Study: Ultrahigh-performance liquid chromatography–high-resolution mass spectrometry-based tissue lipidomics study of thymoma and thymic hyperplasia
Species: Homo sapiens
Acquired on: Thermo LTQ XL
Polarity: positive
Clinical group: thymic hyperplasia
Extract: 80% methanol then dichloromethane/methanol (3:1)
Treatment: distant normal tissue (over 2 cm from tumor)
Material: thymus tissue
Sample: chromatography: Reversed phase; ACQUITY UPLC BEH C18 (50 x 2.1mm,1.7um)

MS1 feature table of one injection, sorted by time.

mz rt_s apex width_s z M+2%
666.602 892 2.9e4 7 1 -
636.627 892 2.3e4 7 1 -
694.632 892 1.4e4 7 1 -
974.799 892 1.2e4 17 1 -
619.525 892 7.9e3 9 1 -
600.518 892 6.7e3 34 - -
946.767 892 5.8e3 39 - -
732.611 892 5.2e3 19 - -
754.654 892 4.2e3 79 - -
850.710 892 3.9e3 18 1 -
167.154 892 3.5e3 17 - -
786.597 892 3.0e3 10 - -
680.478 893 2.9e4 33 - -
656.580 893 2.2e4 22 1 -
804.965 893 5.8e3 3 - -
645.540 893 4.8e3 6 - -
191.085 893 4.1e3 58 - -
876.725 893 3.9e3 17 1 -
307.054 893 3.5e3 38 - -
879.744 893 2.9e3 6 - -
854.697 894 1.2e4 8 1 -
736.540 894 7.1e3 30 1 -
662.643 894 6.1e3 23 - -
502.316 894 3.9e3 10 - -
1160.757 894 3.3e3 6 - -
677.691 895 6.9e4 6 1 6
250.956 895 5.2e4 405 - -
1136.800 895 3.9e4 7 1 24
996.306 895 4.1e3 7 1 -
113.070 895 3.9e3 17 - -
788.615 895 3.2e3 7 1 -
1153.827 896 8.8e3 7 1 -
580.601 896 7.3e3 6 - -
710.516 896 6.2e3 37 - -
903.744 896 5.2e3 18 - -
1158.779 896 3.1e3 5 - -
932.789 897 4.2e4 12 1 -
798.679 897 2.8e4 6 1 11
904.757 897 2.0e4 15 1 -
679.706 897 6.7e3 6 1 -
